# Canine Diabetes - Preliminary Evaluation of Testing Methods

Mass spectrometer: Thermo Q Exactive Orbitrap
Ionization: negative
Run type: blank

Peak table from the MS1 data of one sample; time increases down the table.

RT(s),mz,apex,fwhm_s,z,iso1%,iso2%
980,160.0628,6.7e4,3,-,-,-
980,187.0624,6.5e4,1,-,-,-
980,174.0783,5.1e4,2,-,-,-
980,131.0443,4.1e4,2,-,-,-
980,127.0513,3.9e4,3,-,-,-
980,146.0473,3.3e4,4,-,-,-
980,200.0578,3.2e4,2,-,-,-
980,503.1255,2.6e4,3,-,-,-
980,191.0938,3.2e4,3,-,-,-
980,82.9537,3.3e4,3,-,-,-
980,112.9987,8.8e4,2,-,-,-
981,156.0566,4.2e4,4,-,-,-
981,121.0043,2.9e4,6,-,-,-
981,147.0674,1.3e5,2,-,-,-
981,172.0628,1.1e5,7,-,-,-
981,120.0203,8.6e4,2,-,-,-
981,173.0828,7.0e4,5,-,-,-
981,225.0892,6.6e4,2,-,-,-
981,135.0676,6.2e4,1,-,-,-
981,146.0723,5.8e4,2,-,-,-
981,146.0360,5.3e4,2,-,-,-
981,182.0471,4.9e4,2,-,-,-
981,133.0406,4.8e4,2,-,-,-
981,188.0576,4.3e4,3,-,-,-
981,132.0395,4.1e4,4,-,-,-
981,216.0889,4.1e4,1,-,-,-
981,108.0566,3.8e4,1,-,-,-
981,204.0888,3.4e4,1,-,-,-
981,188.0940,3.2e4,2,-,-,-
981,212.0941,3.1e4,1,-,-,-
981,228.0891,3.0e4,1,-,-,-
981,174.0671,2.6e4,1,-,-,-
981,132.0317,2.6e4,1,-,-,-
982,158.0471,8.9e4,28,-,-,-
982,155.0363,7.8e4,1,-,-,-
982,173.0466,5.8e4,2,-,-,-
982,170.0472,4.9e4,2,-,-,-
982,144.0316,4.9e4,1,-,-,-
982,150.0307,4.3e4,2,-,-,-
982,211.0737,3.6e4,4,-,-,-
982,167.0364,3.5e4,2,-,-,-
982,193.0730,3.0e4,4,-,-,-
982,178.0621,2.7e4,2,-,-,-
982,79.0296,2.4e4,2,-,-,-
982,116.9619,1.4e5,4,-,-,-
982,553.1315,2.9e4,4,-,-,-
983,88.0036,3.1e4,3,-,-,-
983,164.0658,2.8e4,4,-,-,-
983,93.0203,3.1e4,1,-,-,-
983,794.5331,2.7e4,2,-,-,-
983,299.2589,2.5e4,2,-,-,-
984,135.0311,6.0e4,7,-,-,-
984,179.0573,2.8e4,1,-,-,-
984,194.9735,1.5e5,4,-,-,-
984,149.0467,1.5e5,10,-,-,-
984,123.0564,1.2e5,2,-,-,-
984,175.0624,1.2e5,2,-,-,-
984,150.0671,1.1e5,2,-,-,-
984,184.0628,1.0e5,1,-,-,-
984,134.0724,1.0e5,1,-,-,-
984,198.0784,9.8e4,1,-,-,-
984,138.0672,9.7e4,1,-,-,-
984,161.0467,9.2e4,4,-,-,-
984,144.0567,9.2e4,1,-,-,-
984,155.0363,8.5e4,1,-,-,-
984,177.0782,8.3e4,1,-,-,-
984,164.0465,7.7e4,1,-,-,-
984,121.0406,7.5e4,1,-,-,-
984,196.9717,7.3e4,1,-,-,-
984,210.0783,7.3e4,1,-,-,-
984,125.0358,7.2e4,7,-,-,-
984,141.0207,6.9e4,2,-,-,-
984,169.0518,6.6e4,2,-,-,-
984,202.0733,6.4e4,1,-,-,-
984,160.0516,6.3e4,1,-,-,-
984,189.0781,6.3e4,1,-,-,-
984,162.0673,5.9e4,1,-,-,-
984,196.0627,5.8e4,2,-,-,-
984,140.0466,5.5e4,1,-,-,-
984,161.0831,5.4e4,1,-,-,-
984,135.0677,5.4e4,1,-,-,-
984,190.0734,5.1e4,1,-,-,-
984,146.0362,5.0e4,1,-,-,-
984,112.0517,4.5e4,3,-,-,-
984,200.0941,4.5e4,1,-,-,-
984,214.0734,4.4e4,2,-,-,-
984,166.0621,4.2e4,1,-,-,-
984,213.0893,4.2e4,1,-,-,-
984,275.0112,4.1e4,3,-,-,-
984,137.0354,4.0e4,1,-,-,-
984,183.0675,4.0e4,2,-,-,-
984,174.0785,3.9e4,2,-,-,-
984,115.0304,3.9e4,1,-,-,-
984,132.0206,3.9e4,2,-,-,-
984,204.0888,3.8e4,1,-,-,-
984,181.0520,3.5e4,2,-,-,-
984,117.0288,3.5e4,2,-,-,-
984,159.0310,3.5e4,1,-,-,-
984,135.0566,3.4e4,1,-,-,-
984,127.8972,3.2e4,3,-,-,-
984,168.0312,3.1e4,2,-,-,-
984,126.0311,2.9e4,2,-,-,-
984,123.0198,2.9e4,2,-,-,-
984,168.0779,2.8e4,1,-,-,-
984,162.0781,2.5e4,2,-,-,-
984,116.8950,1.3e5,4,-,-,-
984,116.7953,6.8e4,2,-,-,-
984,221.8492,2.6e4,2,-,-,-
984,117.0602,8.4e4,2,-,-,-
984,116.7985,3.5e4,3,-,-,-
985,338.7605,2.5e4,1,-,-,-
985,872.5515,4.1e4,14,-,-,-
985,89.0142,2.9e4,1,-,-,-
985,232.9321,3.3e4,2,-,-,-
986,80.0249,5.3e4,2,-,-,-
986,862.5982,4.0e4,2,-,-,-
987,767.5428,5.4e4,21,-,-,-
987,116.9617,1.4e5,7,-,-,-
987,146.0550,4.1e4,1,-,-,-
987,237.0895,3.0e4,3,-,-,-
987,189.0780,4.9e4,4,-,-,-
987,213.0893,3.4e4,2,-,-,-
987,135.0677,3.4e4,3,-,-,-
987,185.0828,2.6e4,2,-,-,-
988,223.7981,4.8e4,11,-,-,-
988,225.0891,3.4e4,2,-,-,-
988,195.9261,2.5e4,3,-,-,-
988,162.0673,5.1e4,3,-,-,-
988,212.0941,2.9e4,2,-,-,-
989,90.0093,1.2e5,1,-,-,-
990,922.4913,6.0e4,47,-,-,-
990,775.5978,4.5e4,26,-,-,-
990,117.0288,2.7e4,1,-,-,-
990,866.5923,2.7e4,1,-,-,-
990,100.9048,2.6e4,2,-,-,-
991,766.5390,1.1e5,28,-,-,-
992,117.0605,7.8e4,2,-,-,-
992,865.5813,2.9e4,2,-,-,-
992,116.7951,6.4e4,2,-,-,-
992,768.5500,3.1e4,2,-,-,-
992,82.0294,5.2e4,3,-,-,-
992,841.5820,4.9e4,30,-,-,-
992,207.9346,4.8e4,16,-,-,-
992,141.0205,4.2e4,3,-,-,-
992,923.4934,3.9e4,4,-,-,-
992,147.0310,3.6e4,1,-,-,-
992,170.0470,3.5e4,2,-,-,-
992,116.7980,3.2e4,6,-,-,-
992,96.0564,2.6e4,4,-,-,-
993,135.0677,3.3e4,3,-,-,-
993,275.0111,3.2e4,4,-,-,-
993,88.0036,3.0e4,3,-,-,-
993,250.8874,2.6e4,1,-,-,-
994,112.9986,7.9e4,2,-,-,-
994,864.5784,5.0e4,34,-,-,-
995,116.9621,1.3e5,3,-,-,-
995,258.8446,2.7e4,4,-,-,-
995,918.5487,3.3e4,5,-,-,-
995,950.5045,3.0e4,2,1,34,-
996,90.0093,1.0e5,1,-,-,-
996,175.0623,6.2e4,1,-,-,-
996,196.9718,5.4e4,1,-,-,-
996,198.0782,3.7e4,1,-,-,-
996,177.0780,3.4e4,1,-,-,-
996,162.0674,2.7e4,1,-,-,-
996,146.0722,2.7e4,1,-,-,-
996,293.1763,3.1e4,4,-,-,-
996,863.6001,2.7e4,2,-,-,-
997,100.0037,2.6e4,4,-,-,-
997,400.2130,2.9e4,1,-,-,-
998,90.0093,5.3e4,2,-,-,-
998,155.0363,3.6e4,2,-,-,-
998,198.0783,4.1e4,2,-,-,-
998,164.0465,3.7e4,2,-,-,-
998,184.0628,4.7e4,2,-,-,-
998,121.0406,3.4e4,2,-,-,-
998,127.8971,3.1e4,3,-,-,-
998,168.0310,3.1e4,3,-,-,-
998,221.8003,3.0e4,4,-,-,-
998,162.0673,2.9e4,2,-,-,-
998,196.0629,2.8e4,1,-,-,-
998,133.0407,2.8e4,2,-,-,-
998,181.0518,2.7e4,2,-,-,-
998,202.0733,2.6e4,2,-,-,-
998,183.0675,2.5e4,2,-,-,-
998,135.0201,2.8e4,4,-,-,-
998,189.0780,2.8e4,2,-,-,-
998,877.5025,2.6e4,7,-,-,-
999,169.0518,3.6e4,2,-,-,-
999,84.9902,2.5e4,2,-,-,-
999,116.7953,4.4e4,3,-,-,-
999,108.9356,3.3e4,2,-,-,-
999,117.0606,5.5e4,3,-,-,-
1000,257.8568,2.6e4,7,-,-,-
1000,166.0402,3.2e4,2,-,-,-
1000,241.0566,2.9e4,5,-,-,-
1000,174.9263,2.7e4,2,-,-,-
1001,221.8492,3.0e4,1,-,-,-
1001,359.0838,2.6e4,2,-,-,-
1001,91.0216,5.8e4,3,-,-,-
1001,240.0599,4.7e4,7,-,-,-
1001,297.0469,2.8e4,2,-,-,-
1001,655.1589,1.6e5,3,1,64,46
1001,127.8972,2.7e4,2,-,-,-
1002,223.0279,3.7e4,6,-,-,-
1002,211.0463,3.1e4,3,-,-,-
1002,886.5393,2.5e4,1,-,-,-
1002,658.1584,3.4e4,3,1,28,-
1002,324.8337,2.6e4,2,-,-,-
1002,117.0600,6.7e4,2,-,-,-
1002,90.0093,4.7e4,2,-,-,-
1002,354.8286,2.9e4,4,-,-,-
1002,840.5826,8.2e4,43,-,-,-
1002,116.7980,5.1e4,1,-,-,-
1002,837.5848,2.4e4,3,-,-,-
1003,134.0725,2.7e4,1,-,-,-
1004,116.9636,1.2e5,5,-,-,-
1004,865.5801,2.8e4,3,-,-,-
1005,901.5094,1.3e5,36,-,-,-
1005,288.8367,3.1e4,15,-,-,-
1005,822.5340,2.4e4,1,-,-,-
1005,116.7956,4.7e4,2,-,-,-
1005,101.9411,2.8e4,4,-,-,-
1005,157.0115,2.7e4,1,-,-,-
1005,215.8580,2.6e4,2,-,-,-
1005,83.9300,3.1e4,2,-,-,-
1005,265.1477,2.5e4,2,-,-,-
1005,117.0621,4.2e4,1,-,-,-
1005,242.8743,2.5e4,2,-,-,-
1005,112.9536,2.5e4,13,-,-,-
1006,330.8991,3.0e4,2,-,-,-
1006,159.0672,2.6e4,3,-,-,-
1006,90.9331,8.7e4,48,-,-,-
1007,112.9986,1.5e5,12,-,-,-
1007,846.5634,3.1e4,2,-,-,-
1007,90.9799,2.9e4,14,-,-,-
1008,329.2334,2.7e4,2,-,-,-
1008,116.8948,1.4e5,26,-,-,-
1008,182.9212,6.7e4,98,-,-,-
1008,429.3042,3.0e4,4,-,-,-
1008,93.0203,4.5e4,2,-,-,-
1008,100.0037,3.7e4,19,-,-,-
1009,116.9617,1.5e5,25,-,-,-
1009,969.4960,2.7e4,2,1,46,-
1009,94.9805,3.3e4,4,-,-,-
1009,83.9301,3.2e4,5,-,-,-
1009,82.9536,2.8e4,1,-,-,-
1009,862.5978,4.0e4,2,-,-,-
1009,111.0198,2.5e4,2,-,-,-
1009,793.5332,4.5e4,5,-,-,-
1009,121.9048,2.8e4,2,-,-,-
1009,117.0605,7.9e4,2,-,-,-
1010,116.9638,1.0e5,2,-,-,-
1010,116.7982,4.5e4,4,-,-,-
1010,130.8779,4.7e4,16,-,-,-
1010,338.7609,3.0e4,2,-,-,-
1010,108.9356,2.6e4,2,-,-,-
1010,316.7792,2.5e4,2,-,-,-
1010,332.8463,3.8e4,13,-,-,-
1010,816.5784,2.4e4,4,-,-,-
1010,896.5633,1.3e5,31,-,-,-
1010,902.5182,1.3e5,37,-,-,-
1010,196.9215,6.3e4,97,-,-,-
1010,128.9285,4.7e4,16,-,-,-
1010,354.8284,2.8e4,3,-,-,-
1010,195.9057,3.5e4,11,-,-,-
1010,90.9804,3.3e4,17,-,-,-
1011,104.9287,1.1e5,255,-,-,-
1011,82.9714,6.1e4,27,-,-,-
1011,100.9046,3.0e4,4,-,-,-
1011,328.9036,6.8e4,89,-,-,-
1011,155.8657,4.4e4,14,-,-,-
1011,293.1763,3.6e4,6,-,-,-
1011,342.8547,3.7e4,4,-,-,-
1011,112.9534,2.5e4,13,-,-,-
1012,138.8601,9.2e4,24,-,-,-
1012,806.5814,4.6e4,16,-,-,-
1012,311.1686,3.7e4,4,-,-,-
1012,509.1246,3.4e4,16,-,-,-
1012,866.5922,2.7e4,1,-,-,-
1012,794.5318,5.1e4,3,-,-,-
1012,201.9062,4.3e4,13,-,-,-
1012,164.8389,3.2e4,9,-,-,-
1012,84.9902,2.7e4,2,-,-,-
1012,116.7949,5.5e4,5,-,-,-
1012,210.8209,4.5e4,22,-,-,-
1012,258.8451,3.0e4,1,-,-,-
1012,938.5350,2.9e4,2,-,-,-
1012,868.6088,2.7e4,3,-,-,-
1012,163.0624,2.6e4,3,-,-,-
1012,910.5276,2.4e4,2,1,37,-
1012,212.9790,6.8e4,29,-,-,-
1012,340.8591,4.9e4,25,-,-,-
1012,102.9377,4.5e4,22,-,-,-
1012,117.0557,2.4e4,1,-,-,-
1013,818.5439,1.0e5,25,1,65,-
1013,118.9922,6.8e4,61,-,-,-
1013,833.6062,4.9e4,41,-,-,-
1013,165.8944,3.9e4,14,-,-,-
1013,792.5248,9.9e4,20,-,-,-
1013,193.9323,3.8e4,8,-,-,-
1013,252.8835,3.0e4,3,-,-,-
1013,950.4990,2.9e4,8,-,-,-
1013,209.9189,2.7e4,5,-,-,-
1013,144.9916,6.5e4,27,-,-,-
1013,903.5227,5.8e4,36,-,-,-
1013,155.8741,3.4e4,5,-,-,-
1013,262.9760,2.9e4,2,-,-,-
1013,870.5472,1.2e5,32,-,-,-
1013,213.0151,1.2e5,29,-,-,-
1013,839.6018,1.1e5,39,-,-,-
1013,180.9234,4.8e4,22,-,-,-
1013,315.0762,2.8e4,2,-,-,-
1014,119.9076,7.3e4,27,-,-,-
1014,141.0670,4.3e4,18,-,-,-
1014,154.9963,3.1e4,3,-,-,-
1014,795.5360,2.8e4,7,-,-,-
1014,150.9343,4.3e4,22,-,-,-
1014,250.8873,3.4e4,7,-,-,-
1014,535.1777,3.2e4,3,-,-,-
1014,113.0174,2.6e4,22,-,-,-
1015,260.9160,1.7e5,302,-,-,-
1015,80.9743,1.3e5,39,-,-,-
1015,942.4756,3.8e4,3,-,-,-
1015,170.9442,3.5e4,6,-,-,-
1015,175.8872,2.9e4,9,-,-,-
1015,920.5625,2.4e4,1,-,-,-
1015,176.8841,8.1e4,28,-,-,-
1015,897.5670,6.9e4,27,-,-,-
1015,538.1270,4.3e4,5,-,-,-
1015,174.9263,2.9e4,2,-,-,-
1015,180.8997,2.8e4,2,-,-,-
1015,553.1318,2.7e4,6,-,-,-
1015,168.9893,7.3e4,30,-,-,-
1015,98.9065,3.6e4,13,-,-,-
1015,116.7977,3.5e4,3,-,-,-
1015,131.0713,2.5e4,2,-,-,-
1016,121.9997,1.2e5,44,-,-,-
1016,150.9163,7.1e4,105,-,-,-
1016,127.0148,6.5e4,18,-,-,-
1016,157.0116,2.8e4,1,-,-,-
1016,114.9901,6.7e4,25,-,-,-
1016,92.9281,4.9e4,9,-,-,-
1016,153.8684,6.4e4,17,-,-,-
1016,195.8109,2.9e4,7,-,-,-
1016,94.9248,2.9e4,2,-,-,-
1016,182.9000,1.1e5,27,-,-,-
1016,208.8247,7.0e4,30,-,-,-
1016,172.8708,3.4e4,4,-,-,-
1016,186.8925,2.9e4,1,-,-,-
1016,97.0406,2.7e4,2,-,-,-
1017,898.5770,6.1e4,23,-,-,-
1017,151.0147,3.1e4,8,-,-,-
1017,832.6008,1.7e5,41,-,-,-
1017,138.8905,1.5e5,27,-,-,-
1017,148.9387,1.0e5,256,-,-,-
1017,845.5659,4.4e4,5,-,-,-
1017,968.4922,3.1e4,3,1,74,-
1017,115.0400,2.9e4,10,-,-,-
1017,133.0406,2.7e4,2,-,-,-
1017,136.9742,2.5e4,1,-,-,-
1017,248.9603,1.0e5,24,-,-,-
1017,792.5221,8.1e4,3,-,-,-
1017,167.8366,7.1e4,16,-,-,-
1017,836.5818,4.8e4,14,-,-,-
1017,320.8904,3.7e4,2,-,-,-
1017,90.9809,3.3e4,7,-,-,-
1017,157.8718,2.9e4,1,-,-,-
1017,196.0250,9.7e4,25,-,-,-
1017,75.0082,2.7e4,4,-,-,-
1017,218.9861,2.6e4,4,-,-,-
1018,820.5538,7.8e4,25,-,-,-
1018,801.5482,6.1e4,12,-,-,-
1018,137.9864,6.3e4,27,-,-,-
1018,138.9706,4.7e4,4,-,-,-
1018,923.5829,3.0e4,6,-,-,-
1018,176.8432,1.1e5,18,-,-,-
1018,119.9469,4.9e4,20,-,-,-
1018,793.5310,4.8e4,4,-,-,-
1018,150.9977,3.8e4,19,-,-,-
1018,943.4805,2.4e4,5,-,-,-
1018,137.9668,4.4e4,18,-,-,-
1018,742.5465,2.7e4,2,-,-,-
1018,163.8974,9.3e4,36,-,-,-
1018,871.5503,6.3e4,25,-,-,-
1018,101.0241,2.5e4,3,-,-,-
1018,238.9315,2.4e4,6,-,-,-
1019,800.5446,9.3e4,16,-,-,-
1019,146.9658,5.1e4,16,-,-,-
1019,330.8991,3.9e4,3,-,-,-
1019,119.9241,3.5e4,4,-,-,-
1019,812.5811,9.8e4,23,1,57,22
1019,875.4936,1.2e5,37,1,57,-
1019,899.5816,2.8e4,7,1,43,-
1019,882.6147,2.6e4,3,-,-,-
1019,112.9986,1.2e5,2,-,-,-
1019,886.5400,3.2e4,3,-,-,-
1019,288.8368,3.1e4,3,-,-,-
1020,178.8423,1.2e5,20,-,-,-
1020,180.8399,6.8e4,18,-,-,-
